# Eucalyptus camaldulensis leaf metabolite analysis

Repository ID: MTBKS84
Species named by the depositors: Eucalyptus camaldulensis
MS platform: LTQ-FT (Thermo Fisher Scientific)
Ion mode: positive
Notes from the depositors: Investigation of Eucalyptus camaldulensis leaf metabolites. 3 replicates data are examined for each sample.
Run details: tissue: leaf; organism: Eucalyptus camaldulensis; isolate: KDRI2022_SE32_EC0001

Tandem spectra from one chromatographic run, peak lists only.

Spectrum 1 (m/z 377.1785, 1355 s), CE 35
{308.976,9999; 308.026,3811; 216.195,219; 215.142,5829}

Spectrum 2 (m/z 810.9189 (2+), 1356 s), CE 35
{1221.506,1234; 1165.568,1706; 1164.500,3069; 1065.455,1354; 801.666,742; 793.113,1163; 788.098,3232; 737.005,7543; 736.383,9999; 728.101,723; 722.656,2685; 680.515,3933; 679.838,5419; 666.072,2171}

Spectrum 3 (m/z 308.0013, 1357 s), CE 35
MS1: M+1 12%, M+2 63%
{279.983,9999; 265.944,5078; 245.042,1215; 244.052,8476; 239.977,118; 238.018,315; 222.974,181; 216.080,243; 209.104,884; 208.094,763; 201.991,2849; 180.029,285; 175.064,814}

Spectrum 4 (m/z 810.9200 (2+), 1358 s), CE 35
{1222.555,885; 1221.537,1267; 1165.568,1282; 1164.535,2749; 1065.481,1225; 994.488,723; 801.621,677; 793.175,1247; 788.118,2771; 737.006,7250; 736.360,9999; 722.650,2351; 680.051,8324; 666.079,2131}

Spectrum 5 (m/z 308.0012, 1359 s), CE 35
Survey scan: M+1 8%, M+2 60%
{280.032,9999; 265.933,4731; 245.068,1265; 244.066,8881; 238.028,343; 222.933,206; 216.108,257; 209.174,982; 208.102,763; 202.043,2898; 180.103,339; 175.073,887}

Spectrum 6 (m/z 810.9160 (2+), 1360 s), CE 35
{1221.513,594; 1165.559,997; 1164.540,1612; 1065.467,825; 793.225,775; 788.556,1203; 787.847,1038; 737.445,713; 736.605,9999; 722.618,1239; 680.480,2685; 679.816,3017; 666.549,734; 665.848,934}

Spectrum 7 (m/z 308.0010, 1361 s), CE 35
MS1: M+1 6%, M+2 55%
{279.995,9999; 265.954,5312; 245.120,1394; 244.055,8993; 237.953,259; 223.036,234; 216.086,212; 209.129,974; 208.081,699; 201.987,2829; 180.163,356; 179.092,102; 175.013,890}

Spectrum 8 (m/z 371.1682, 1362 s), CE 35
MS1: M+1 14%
{353.150,1152; 287.056,137; 209.233,119; 203.057,9999}

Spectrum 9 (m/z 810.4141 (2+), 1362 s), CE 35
{1222.641,469; 1221.582,820; 1165.545,1003; 1164.534,1732; 1065.452,669; 793.694,777; 788.109,1929; 737.418,983; 736.570,9999; 727.705,538; 722.619,1527; 680.479,2561; 679.786,3110; 666.066,1383}

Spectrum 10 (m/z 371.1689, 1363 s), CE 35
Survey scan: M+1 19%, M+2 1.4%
{353.125,669; 287.063,176; 203.041,9999}

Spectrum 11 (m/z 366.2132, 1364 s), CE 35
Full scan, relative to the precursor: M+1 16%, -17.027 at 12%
{356.744,470; 349.012,4172; 348.287,1627; 338.832,426; 330.931,6005; 330.218,1062; 313.127,9999; 295.182,1346; 284.984,801; 275.248,1539; 204.183,413; 185.090,453; 169.073,6435; 151.178,440}

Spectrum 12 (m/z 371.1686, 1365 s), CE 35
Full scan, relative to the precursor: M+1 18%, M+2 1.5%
{355.143,178; 353.131,556; 311.175,146; 287.025,136; 203.052,9999}
